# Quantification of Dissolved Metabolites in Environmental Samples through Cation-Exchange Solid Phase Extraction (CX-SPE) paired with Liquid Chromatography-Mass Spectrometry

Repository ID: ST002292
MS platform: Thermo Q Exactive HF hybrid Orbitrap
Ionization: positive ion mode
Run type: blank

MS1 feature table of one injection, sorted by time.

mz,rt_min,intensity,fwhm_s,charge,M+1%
412.816,14.69,1.7e4,7,-,-
342.900,14.69,1.5e4,9,-,-
238.888,14.69,1.4e4,11,-,-
222.879,14.71,2.1e4,29,-,-
498.854,14.71,1.6e4,8,-,-
286.858,14.71,1.4e4,15,-,-
105.074,14.71,1.3e4,28,-,-
180.894,14.72,8.5e4,66,-,-
376.008,14.72,3.6e4,20,-,-
322.825,14.72,2.7e4,10,-,-
239.922,14.72,1.8e4,11,-,-
362.847,14.72,1.7e4,8,-,-
244.905,14.72,1.4e4,10,-,-
448.783,14.74,2.1e4,8,-,-
420.877,14.74,1.9e4,11,-,-
482.796,14.74,1.7e4,28,-,-
615.907,14.74,1.4e4,7,-,-
304.175,14.74,1.3e4,19,-,-
313.996,14.76,2.3e4,31,-,-
618.804,14.76,1.6e4,6,-,-
300.843,14.77,4.0e4,32,-,-
184.949,14.77,3.6e4,13,-,-
170.117,14.77,2.2e4,123,-,-
195.088,14.77,1.7e4,35,-,-
404.819,14.79,1.2e5,26,-,-
105.045,14.79,5.6e4,11,-,-
104.107,14.79,4.7e4,77,-,-
207.109,14.79,3.2e4,16,-,-
304.898,14.79,2.8e4,10,-,-
591.403,14.79,2.2e4,28,-,-
325.896,14.79,1.9e4,40,-,-
355.934,14.79,1.5e4,63,-,-
369.101,14.79,1.3e4,9,-,-
424.848,14.79,1.3e4,7,-,-
102.067,14.81,3.9e4,19,-,-
115.964,14.81,2.6e4,10,-,-
406.814,14.81,2.1e4,20,-,-
263.887,14.81,1.8e4,15,-,-
127.050,14.81,1.8e4,41,-,-
139.098,14.81,1.7e4,54,-,-
